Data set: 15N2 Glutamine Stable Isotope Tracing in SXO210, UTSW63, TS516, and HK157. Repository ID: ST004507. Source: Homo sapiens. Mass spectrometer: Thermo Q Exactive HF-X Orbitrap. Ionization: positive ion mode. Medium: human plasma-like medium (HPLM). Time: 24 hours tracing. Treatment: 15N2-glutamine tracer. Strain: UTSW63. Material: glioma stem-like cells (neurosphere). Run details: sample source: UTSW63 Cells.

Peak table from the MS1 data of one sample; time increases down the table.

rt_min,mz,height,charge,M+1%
11.49,422.034,3.7e4,-,-
11.49,147.076,3.5e4,-,-
11.49,193.133,2.8e4,-,-
11.49,80.954,2.5e4,-,-
11.51,603.021,2.2e5,1,17
11.51,640.977,1.0e5,1,24
11.51,598.065,7.8e4,-,-
11.51,111.091,7.1e4,-,-
11.51,426.989,6.6e4,-,-
11.51,646.985,5.4e4,-,-
11.51,357.248,4.3e4,-,-
11.51,684.939,3.3e4,-,-
11.51,179.128,3.1e4,-,-
11.51,496.867,3.0e4,-,-
11.51,107.085,2.8e4,-,-
11.51,110.060,2.8e4,-,-
11.51,346.045,2.6e4,-,-
11.51,216.941,2.5e4,-,-
11.53,171.148,4.7e5,-,-
11.53,97.028,1.4e5,-,-
11.53,625.003,1.3e5,1,23
11.53,618.995,9.1e4,1,30
11.53,662.959,5.7e4,-,-
11.53,122.078,4.8e4,-,-
11.53,370.980,2.7e4,-,-
11.53,678.932,2.5e4,-,-
11.53,558.787,2.4e4,-,-
11.55,315.078,1.1e5,-,-
11.57,250.037,4.2e4,-,-
11.57,316.949,2.7e4,-,-
11.57,172.116,2.5e4,-,-
11.59,108.044,3.3e4,-,-
11.61,341.002,4.6e4,-,-
11.61,239.148,2.6e4,-,-
11.61,157.097,2.5e4,-,-
11.61,313.112,2.4e4,-,-
11.62,94.929,1.6e5,-,-
11.64,208.934,5.6e4,-,-
11.64,337.886,2.8e4,-,-
11.64,166.086,2.5e4,-,-
11.68,133.068,2.6e4,-,-
11.70,76.075,4.5e4,-,-
11.70,220.924,3.7e4,-,-
11.72,112.075,3.6e4,-,-
11.72,206.066,3.0e4,-,-
11.72,510.837,2.8e4,-,-
11.72,177.060,2.8e4,-,-
11.72,134.094,2.6e4,-,-
11.74,115.086,3.9e5,-,-
11.74,266.865,3.9e4,-,-
11.74,338.340,3.7e4,-,-
11.74,262.863,2.6e4,-,-
11.74,300.859,2.5e4,-,-
11.76,96.921,9.5e4,-,-
11.76,157.133,2.8e4,-,-
11.76,149.059,2.6e4,-,-
11.76,70.065,2.6e4,-,-
11.78,166.051,3.7e4,-,-
11.78,388.225,2.4e4,-,-
11.80,224.817,5.7e4,-,-
11.80,146.925,5.4e4,-,-
11.80,145.097,4.9e4,-,-
11.82,200.893,3.9e4,-,-
11.82,202.068,3.1e4,-,-
11.84,90.074,4.6e4,-,-
11.84,118.065,3.0e4,-,-
11.84,228.195,2.6e4,-,-
11.86,97.076,4.1e4,-,-
11.86,134.117,3.4e4,-,-
11.86,315.066,2.4e4,-,-
11.88,320.872,5.2e4,-,-
11.88,247.003,3.2e4,-,-
11.88,89.079,3.1e4,-,-
11.88,179.990,2.5e4,-,-
11.90,170.128,2.3e5,-,-
11.90,139.987,4.7e4,-,-
11.92,278.902,4.4e4,-,-
11.92,370.120,3.0e4,-,-
11.92,143.106,2.7e4,-,-
11.94,449.112,3.0e4,-,-
11.94,127.050,2.7e4,-,-
11.94,412.887,2.7e4,-,-
11.96,224.819,4.4e4,-,-
11.96,160.096,2.8e4,-,-
11.98,542.813,2.4e4,-,-
12.00,122.087,3.3e4,-,-
12.00,121.101,2.8e4,-,-
12.00,132.084,2.7e4,-,-
12.00,239.138,2.5e4,-,-
12.01,190.071,3.5e4,-,-
12.01,122.073,2.8e4,-,-
12.03,472.790,2.9e4,-,-
12.03,434.866,2.5e4,-,-
12.07,184.144,3.3e4,-,-
12.07,194.102,3.0e4,-,-
12.09,216.978,2.9e4,-,-
12.09,112.112,2.5e4,-,-
12.11,178.986,4.4e4,-,-
12.11,240.883,2.8e4,-,-
12.11,216.836,2.7e4,-,-
12.11,116.107,2.5e4,-,-
12.13,149.023,3.7e5,-,-
12.13,162.906,6.6e4,-,-
12.13,224.817,5.9e4,-,-
12.13,178.880,3.9e4,-,-
12.13,184.888,3.0e4,-,-
12.13,512.783,2.6e4,-,-
12.15,200.862,5.4e4,-,-
12.15,165.990,3.5e4,-,-
12.15,256.857,2.6e4,-,-
12.15,456.817,2.5e4,-,-
12.15,313.112,2.4e4,-,-
12.17,224.907,4.7e4,-,-
12.17,83.061,4.1e4,-,-
12.17,213.159,3.9e4,-,-
12.17,107.085,2.5e4,-,-
12.17,299.923,2.4e4,-,-
12.19,477.872,3.1e4,-,-
12.19,115.050,2.5e4,-,-
12.21,124.085,2.6e4,-,-
12.23,132.076,2.7e5,-,-
12.23,91.054,2.4e5,-,-
12.23,122.106,5.4e4,-,-
12.23,172.152,4.9e4,-,-
12.23,148.060,4.8e4,-,-
12.23,144.065,4.5e4,-,-
12.23,276.195,2.5e4,-,-
12.23,512.842,2.5e4,-,-
12.25,74.060,2.5e5,-,-
12.25,240.094,3.2e4,-,-
12.25,246.889,3.1e4,-,-
12.27,170.128,2.5e5,-,-
12.27,122.083,8.4e4,-,-
12.27,454.876,2.9e4,-,-
12.27,206.066,2.9e4,-,-
12.27,652.839,2.9e4,-,-
12.27,178.035,2.6e4,-,-
12.27,309.087,2.4e4,-,-
12.27,510.838,2.4e4,-,-
12.29,376.935,5.7e4,-,-
12.29,338.907,3.3e4,-,-
12.29,112.112,2.4e4,-,-
12.31,281.050,3.9e4,-,-
12.31,222.087,3.2e4,-,-
12.33,90.074,3.7e4,-,-
12.33,149.059,3.2e4,-,-
12.33,234.909,2.7e4,-,-
12.33,134.117,2.3e4,-,-
12.35,184.919,4.6e4,-,-
12.35,668.813,3.2e4,-,-
12.35,339.969,2.8e4,-,-
12.35,151.096,2.8e4,-,-
12.37,97.065,3.0e4,-,-
12.37,185.058,2.4e4,-,-
12.37,399.143,2.3e4,-,-
12.38,247.003,2.8e4,-,-
12.38,216.941,2.5e4,-,-
12.38,588.799,2.4e4,-,-
12.40,145.007,2.6e4,-,-
12.42,86.096,9.4e4,-,-
12.42,201.071,3.0e4,-,-
12.42,142.026,2.4e4,-,-
12.44,224.062,2.8e4,-,-
12.44,476.795,2.6e4,-,-
12.44,120.023,2.4e4,-,-
12.44,123.079,2.3e4,-,-
12.46,160.901,3.2e5,-,-
12.48,570.787,3.3e4,-,-
12.48,169.001,3.0e4,-,-
12.48,432.886,2.5e4,-,-
12.52,260.196,4.4e4,-,-
12.52,365.206,3.5e4,-,-
12.54,526.811,3.5e4,-,-
12.54,124.058,2.7e4,-,-
12.54,138.066,2.5e4,-,-
12.56,360.864,3.0e4,-,-
12.58,315.066,2.9e4,-,-
12.58,331.943,2.8e4,-,-
12.58,141.065,2.7e4,-,-
12.58,274.943,2.6e4,-,-
12.60,115.094,2.9e4,-,-
12.60,134.117,2.6e4,-,-
12.62,246.180,4.3e5,1,9
12.62,316.954,2.7e4,-,-
12.64,248.034,1.0e5,-,-
12.64,285.068,5.6e4,-,-
12.64,77.071,4.7e4,-,-
12.66,323.073,2.4e5,-,-
12.66,304.065,2.3e5,-,-
12.66,210.079,1.8e5,-,-
12.66,388.021,1.7e5,-,-
12.66,276.070,1.4e5,-,-
12.66,286.054,7.6e4,-,-
12.66,397.987,7.3e4,-,-
12.66,200.058,5.9e4,-,-
12.66,341.017,5.4e4,-,-
12.66,485.985,5.0e4,-,-
12.66,207.158,4.2e4,-,-
12.66,523.941,3.7e4,-,-
12.66,85.051,2.7e4,-,-
